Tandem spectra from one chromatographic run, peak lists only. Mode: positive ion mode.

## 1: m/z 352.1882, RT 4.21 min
High [25-100%]: [120.054, 219.212, 235.105, 236.114, 241.078, 308.192, 325.128]
Mid [5-25%]: [179.123, 180.119, 194.115, 235.064, 289.167, 296.067, 312.167, 318.045, 323.209]

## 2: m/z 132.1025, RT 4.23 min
High [25-100%]: [86.096, 132.104]

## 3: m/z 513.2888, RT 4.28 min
High [25-100%]: [99.079, 103.073, 171.139, 173.071, 174.132, 201.143, 215.142, 229.158, 230.157, 245.114, 246.051, 286.140, 301.192, 309.170, 342.173, 370.199, 383.231, 415.723]

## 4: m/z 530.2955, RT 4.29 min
High [25-100%]: [155.084, 166.084, 229.160, 264.165, 530.288]
Mid [5-25%]: [103.074, 120.082, 130.066, 167.095, 183.139, 209.081, 231.154, 245.132, 245.193, 266.158, 302.139, 427.257, 499.303]

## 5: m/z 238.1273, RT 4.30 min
High [25-100%]: [238.126]
Mid [5-25%]: [105.028, 117.092, 133.100, 162.086, 163.077, 166.072, 178.070, 179.079, 194.100, 197.108, 209.082, 220.112]

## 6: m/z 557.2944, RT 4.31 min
High [25-100%]: [245.112, 360.191]
Mid [5-25%]: [116.073, 229.160, 230.121, 231.118, 242.149, 246.131, 249.168, 263.139, 287.171, 325.170, 326.216, 342.179, 381.125, 462.292, 513.280, 555.362]

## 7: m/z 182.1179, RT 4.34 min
High [25-100%]: [182.120]
Mid [5-25%]: [86.097, 97.973, 131.977, 135.091, 136.110, 142.971, 157.951, 159.972, 165.129, 177.958]
Low [0-5%]: [124.958]

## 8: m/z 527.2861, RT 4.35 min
High [25-100%]: [229.151, 271.143, 299.140]
Mid [5-25%]: [86.096, 156.084, 200.044, 200.067, 201.076, 206.051, 211.098, 230.161, 231.170, 244.126, 251.108, 273.130, 299.102, 312.106, 525.264]

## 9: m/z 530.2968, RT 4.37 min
High [25-100%]: [155.080, 229.152, 530.294]
Mid [5-25%]: [89.060, 116.060, 118.076, 119.083, 120.083, 147.106, 161.094, 183.150, 188.056, 206.043, 231.169, 273.127, 303.097, 378.651, 385.135]

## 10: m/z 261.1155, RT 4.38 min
High [25-100%]: [261.115]
Mid [5-25%]: [245.013]

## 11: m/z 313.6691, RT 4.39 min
High [25-100%]: [116.070, 273.133, 301.131]
Mid [5-25%]: [86.098, 183.110, 183.150, 188.048, 198.087, 206.059, 211.121, 211.148, 213.046, 231.090, 231.121, 232.125, 274.096, 274.131, 302.123]

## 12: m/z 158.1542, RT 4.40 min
High [25-100%]: [158.061, 158.158]
Mid [5-25%]: [158.035, 158.121]

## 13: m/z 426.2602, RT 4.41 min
High [25-100%]: [215.137, 309.185]
Mid [5-25%]: [120.084, 159.094, 169.140, 174.126, 211.148, 216.139, 219.964, 229.071, 229.153, 232.984, 237.128, 244.127, 247.127, 296.160, 310.192, 426.260]

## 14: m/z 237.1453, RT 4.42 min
High [25-100%]: [109.108, 163.067, 178.068, 220.118, 222.029]

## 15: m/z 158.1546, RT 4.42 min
High [25-100%]: [158.156]
Mid [5-25%]: [102.098]

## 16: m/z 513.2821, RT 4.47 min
High [25-100%]: [171.148, 223.093, 245.085, 245.111]
Mid [5-25%]: [171.067, 177.106, 215.138, 216.149, 224.102, 231.173, 238.124, 289.102, 298.106, 301.092, 308.205, 359.203, 480.021, 493.295]

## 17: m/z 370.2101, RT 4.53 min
High [25-100%]: [206.057, 229.155, 273.134, 274.137, 301.131]
Mid [5-25%]: [121.076, 132.103, 160.052, 178.059, 182.799, 183.151, 206.024, 207.058, 208.067, 211.138, 275.142, 302.135]
Low [0-5%]: [207.072]

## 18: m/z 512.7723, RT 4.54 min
High [25-100%]: [245.114]
Mid [5-25%]: [117.074, 167.035, 170.066, 170.117, 171.148, 195.118, 213.118, 215.137, 217.138, 227.113, 233.925, 295.172, 366.297, 392.219, 455.266, 486.231, 486.279]

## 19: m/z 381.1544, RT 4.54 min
High [25-100%]: [120.082, 206.056, 251.136, 273.131, 381.154]
Mid [5-25%]: [105.035, 116.072, 120.071, 163.060, 186.105, 199.114, 209.115, 232.056, 274.139, 282.094, 317.160, 335.172, 361.195]

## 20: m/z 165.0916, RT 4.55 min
High [25-100%]: [165.094]
Mid [5-25%]: [120.082, 123.043]
Low [0-5%]: [146.153]

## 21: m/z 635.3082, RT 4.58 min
High [25-100%]: [116.074, 357.184, 376.195, 520.248, 521.246, 635.299]
Mid [5-25%]: [75.038, 147.079, 175.113, 233.130, 281.183, 307.082, 314.172, 358.178, 370.193, 378.205, 492.255, 522.248]

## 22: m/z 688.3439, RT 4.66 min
High [25-100%]: [211.146, 229.152, 268.074, 326.207, 327.212, 335.149, 344.185, 363.140, 363.152, 460.187, 573.268, 573.304]
Mid [5-25%]: [207.124, 213.085, 241.077, 317.150, 326.172, 534.229]

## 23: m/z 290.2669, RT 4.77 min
High [25-100%]: [290.271]
Mid [5-25%]: [110.071, 116.063, 116.071, 124.087, 161.106, 171.013, 220.030, 223.145, 232.107, 233.122, 235.102, 242.248, 249.095, 251.155, 254.247, 264.200, 272.257]

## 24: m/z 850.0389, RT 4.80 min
High [25-100%]: [808.010, 809.010, 850.039]
Mid [5-25%]: [105.070, 227.019, 236.062, 244.127, 319.932, 498.191, 523.958, 561.273, 589.764, 607.948, 656.297, 676.003, 693.945, 807.881, 810.003]

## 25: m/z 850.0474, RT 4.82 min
High [25-100%]: [807.998]
Mid [5-25%]: [120.079, 229.163, 230.119, 250.932, 299.938, 320.929, 321.915, 391.937, 431.964, 453.895, 511.236, 635.941, 655.952, 675.994, 807.866, 808.995, 850.047]

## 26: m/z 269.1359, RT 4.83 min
High [25-100%]: [269.136]
Mid [5-25%]: [83.092, 99.122, 171.060, 195.124, 252.214, 263.027]
Low [0-5%]: [251.209]

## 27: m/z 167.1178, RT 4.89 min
High [25-100%]: [167.120]
Mid [5-25%]: [84.956, 124.110, 125.986, 133.129, 139.094, 144.001]
Low [0-5%]: [126.155]

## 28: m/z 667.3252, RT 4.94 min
High [25-100%]: [264.116, 292.109]
Mid [5-25%]: [265.107, 293.112]
Low [0-5%]: [86.101, 167.063, 184.051, 185.071, 195.054, 195.113, 213.070, 245.135, 249.094, 292.051, 309.117, 314.192, 344.180, 440.250]

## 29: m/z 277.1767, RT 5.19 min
High [25-100%]: [277.180]
Mid [5-25%]: [131.970, 161.060, 186.007, 191.085, 230.082, 233.140, 253.180]

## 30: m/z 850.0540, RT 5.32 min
High [25-100%]: [319.937, 807.997, 850.054]
Mid [5-25%]: [201.042, 227.927, 297.925, 303.145, 304.927, 317.936, 431.948, 539.062, 543.949, 583.957, 675.980, 695.982, 807.917, 808.971, 809.398]

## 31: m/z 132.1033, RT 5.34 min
High [25-100%]: [86.096, 132.105]

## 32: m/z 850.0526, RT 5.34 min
High [25-100%]: [807.999, 808.995]
Mid [5-25%]: [97.105, 240.142, 245.919, 291.941, 297.962, 312.920, 337.932, 354.215, 431.955, 451.964, 550.020, 675.983, 676.047, 807.904, 810.025, 850.052]

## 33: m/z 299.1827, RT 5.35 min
High [25-100%]: [275.267, 299.183]
Mid [5-25%]: [83.082, 95.088, 167.085, 187.162, 206.062, 225.112, 248.071, 257.210, 257.245, 263.082, 263.212, 265.261, 279.233, 281.199, 281.245, 282.279]

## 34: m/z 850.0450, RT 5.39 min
High [25-100%]: [675.992, 807.997, 808.988, 850.048]
Mid [5-25%]: [103.075, 212.918, 221.942, 227.927, 233.137, 236.953, 249.008, 267.019, 270.143, 447.007, 451.958, 585.976, 807.877, 810.051]

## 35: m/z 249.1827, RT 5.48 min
High [25-100%]: [212.147, 249.181]

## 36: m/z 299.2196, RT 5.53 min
High [25-100%]: [109.096, 239.241, 265.137, 281.266, 288.154]
Mid [5-25%]: [257.947]

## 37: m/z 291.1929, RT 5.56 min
High [25-100%]: [291.191]
Mid [5-25%]: [97.069, 247.092, 252.160, 268.869]
Low [0-5%]: [164.930, 289.146]

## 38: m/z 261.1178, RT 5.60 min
High [25-100%]: [261.117]
Mid [5-25%]: [91.053, 136.082, 137.079, 200.200, 219.110, 243.137, 259.165]

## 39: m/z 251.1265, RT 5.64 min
High [25-100%]: [251.127]
Mid [5-25%]: [120.954, 186.096, 191.055, 203.063, 214.046, 224.065, 233.137, 234.164, 235.172]
Low [0-5%]: [247.004]

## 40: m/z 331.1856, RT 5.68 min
High [25-100%]: [331.186]
Mid [5-25%]: [123.058, 132.100, 140.065, 213.050, 215.105, 216.142, 218.948, 229.091]

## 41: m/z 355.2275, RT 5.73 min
High [25-100%]: [299.161, 355.227]
Mid [5-25%]: [80.949, 83.031, 115.069, 177.161, 206.980, 222.055, 226.120, 230.142, 255.081, 272.170, 295.230, 296.031, 307.082, 331.197, 332.308, 339.257]

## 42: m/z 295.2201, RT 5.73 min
High [25-100%]: [221.116, 277.178]
Mid [5-25%]: [193.123, 222.116, 223.117, 278.185, 282.045]
Low [0-5%]: [161.108, 165.039, 165.063, 166.041, 221.069, 225.116, 235.135, 253.007, 270.809, 279.171, 282.274]

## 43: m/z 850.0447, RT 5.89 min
High [25-100%]: [807.996, 850.040]
Mid [5-25%]: [245.921, 258.940, 262.913, 284.917, 359.940, 382.826, 456.267, 462.006, 489.806, 543.977, 563.962, 586.276, 675.968, 807.441, 807.896, 809.012]

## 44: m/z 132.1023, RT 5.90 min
High [25-100%]: [86.097, 132.105]

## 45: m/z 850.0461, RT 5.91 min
High [25-100%]: [807.996, 808.993, 850.055]
Mid [5-25%]: [227.925, 248.915, 299.907, 299.935, 319.931, 337.937, 359.936, 421.973, 424.824, 476.198, 543.958, 564.947, 655.966, 675.969, 807.945]

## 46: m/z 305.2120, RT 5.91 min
High [25-100%]: [245.093, 278.228, 303.312, 305.208]
Mid [5-25%]: [80.952, 246.080, 284.170, 284.190]

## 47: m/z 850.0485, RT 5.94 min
High [25-100%]: [807.857, 807.975, 808.012, 809.003, 850.041]
Mid [5-25%]: [175.992, 227.928, 329.977, 339.939, 377.987, 385.172, 416.859, 456.959, 563.936, 563.961, 583.985, 593.892, 675.958]

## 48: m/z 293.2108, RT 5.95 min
High [25-100%]: [221.118, 247.132, 251.086, 251.178, 264.858, 277.202]

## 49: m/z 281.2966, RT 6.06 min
High [25-100%]: [281.296]
Mid [5-25%]: [166.865, 170.926, 209.198, 242.285, 250.097, 263.243]

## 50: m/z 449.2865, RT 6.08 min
High [25-100%]: [449.288]
Mid [5-25%]: [384.243]
Low [0-5%]: [136.071, 142.054, 211.990, 240.021, 261.103, 294.026, 300.168, 305.128, 307.173, 368.952, 385.078, 428.128, 447.120]

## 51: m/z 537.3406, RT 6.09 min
High [25-100%]: [537.342]
Mid [5-25%]: [155.119, 201.081, 208.950, 215.087, 305.028, 356.111, 384.193, 427.152, 440.995, 474.438, 491.431]
Low [0-5%]: [193.123]

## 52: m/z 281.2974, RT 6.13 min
High [25-100%]: [281.294]
Mid [5-25%]: [149.030, 167.034, 265.099]
Low [0-5%]: [205.816]

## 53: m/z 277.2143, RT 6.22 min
High [25-100%]: [107.087, 109.096, 255.021, 259.092]
Mid [5-25%]: [219.109]

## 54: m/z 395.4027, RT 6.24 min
High [25-100%]: [124.119, 395.400]
Mid [5-25%]: [130.053, 240.082, 286.879, 327.166, 345.256, 353.012, 358.332, 361.192, 375.314, 377.296, 378.391, 379.386, 392.202, 393.341]

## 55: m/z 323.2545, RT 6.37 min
High [25-100%]: [323.250]
Mid [5-25%]: [195.099, 213.163, 242.076]
Low [0-5%]: [301.033]

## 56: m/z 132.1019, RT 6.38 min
High [25-100%]: [132.101]
Mid [5-25%]: [113.057]

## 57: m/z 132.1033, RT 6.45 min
High [25-100%]: [86.097, 132.101]
Mid [5-25%]: [121.970]
Low [0-5%]: [90.908]

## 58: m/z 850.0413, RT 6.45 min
High [25-100%]: [808.007, 850.051]
Mid [5-25%]: [199.144, 246.914, 247.015, 283.126, 299.933, 356.934, 359.888, 378.866, 412.931, 543.963, 552.016, 655.966, 675.978, 677.005, 808.961, 809.023]

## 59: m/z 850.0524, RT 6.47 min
High [25-100%]: [808.011]
Mid [5-25%]: [175.984, 206.910, 236.974, 247.942, 274.896, 319.942, 340.905, 358.943, 431.923, 495.221, 655.971, 675.951, 765.955, 807.880, 809.016, 847.913, 850.056]

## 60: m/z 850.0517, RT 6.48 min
High [25-100%]: [807.999]
Mid [5-25%]: [230.105, 236.961, 247.015, 284.143, 317.938, 339.928, 429.974, 452.930, 502.957, 518.932, 655.968, 667.146, 675.987, 713.065, 808.990, 809.046, 810.021]

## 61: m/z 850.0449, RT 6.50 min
High [25-100%]: [808.005, 850.041]
Mid [5-25%]: [196.865, 231.919, 238.889, 248.916, 357.204, 361.919, 361.943, 368.865, 413.185, 454.904, 543.957, 563.966, 583.969, 584.029, 675.998, 809.006]

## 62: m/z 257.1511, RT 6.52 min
High [25-100%]: [257.152]
Mid [5-25%]: [93.065, 101.058, 120.079, 131.085, 159.141, 164.927, 178.163, 197.076, 197.136, 234.213, 235.972]
Low [0-5%]: [216.040]

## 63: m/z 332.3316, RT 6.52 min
High [25-100%]: [91.055, 332.335]
Mid [5-25%]: [261.133, 268.963, 287.279, 330.073]
Low [0-5%]: [240.303]

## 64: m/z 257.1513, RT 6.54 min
High [25-100%]: [215.199, 239.133, 257.148]
Mid [5-25%]: [109.101, 117.089, 138.902, 195.091, 235.024, 242.138]

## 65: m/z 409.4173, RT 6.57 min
High [25-100%]: [84.082, 101.059, 123.111, 140.953, 298.070, 393.380]

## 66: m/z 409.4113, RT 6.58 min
High [25-100%]: [409.415]
Mid [5-25%]: [80.949, 140.144, 213.128, 256.862, 270.271, 271.274, 337.325, 375.280, 392.360]
Low [0-5%]: [161.040, 374.287]

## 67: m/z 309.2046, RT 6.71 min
High [25-100%]: [309.208]
Mid [5-25%]: [223.127, 225.003, 255.175, 267.195]
Low [0-5%]: [307.264]

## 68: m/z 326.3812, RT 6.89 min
High [25-100%]: [95.087, 322.047, 326.383]
Mid [5-25%]: [136.123, 185.164, 186.137, 186.181, 187.221, 232.074, 265.221, 289.232, 291.277, 307.268, 308.263, 311.292, 322.187]
Low [0-5%]: [218.038]

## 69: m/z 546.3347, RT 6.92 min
High [25-100%]: [263.052, 319.112, 375.170, 431.232, 487.295, 488.301]
Mid [5-25%]: [196.165, 233.124, 262.996, 299.152, 320.081, 320.110, 432.210, 454.813, 487.123, 489.310, 505.294, 509.285]

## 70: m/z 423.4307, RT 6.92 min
High [25-100%]: [423.433]
Mid [5-25%]: [123.104, 177.091, 267.103, 350.343, 352.351, 353.327, 359.112, 381.096, 382.238]

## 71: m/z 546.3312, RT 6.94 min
High [25-100%]: [263.037, 319.101, 375.173, 487.300, 488.309]
Mid [5-25%]: [80.941, 133.101, 165.928, 191.115, 261.046, 264.045, 320.108, 321.248, 375.133, 431.236, 487.204, 487.226, 506.339]

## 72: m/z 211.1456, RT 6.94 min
High [25-100%]: [211.148]
Mid [5-25%]: [86.098, 193.138, 194.117, 195.059]

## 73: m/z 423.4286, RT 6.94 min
High [25-100%]: [133.089, 423.431]
Mid [5-25%]: [233.099, 239.151, 244.165, 260.800, 284.294, 306.164, 307.226, 321.239, 350.329, 406.406, 421.234]
Low [0-5%]: [222.967]

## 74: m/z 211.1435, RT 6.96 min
High [25-100%]: [211.147]
Mid [5-25%]: [150.064, 183.155]
Low [0-5%]: [98.059]

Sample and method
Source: Staphylococcus hominis
Mass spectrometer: maXis
Extract: methanol
Medium: Tryptic Soy Broth
Material: bacterial culture supernatant extract
Setting: healthy human skin isolate
Title: Staphylococcus healthy skin isolates
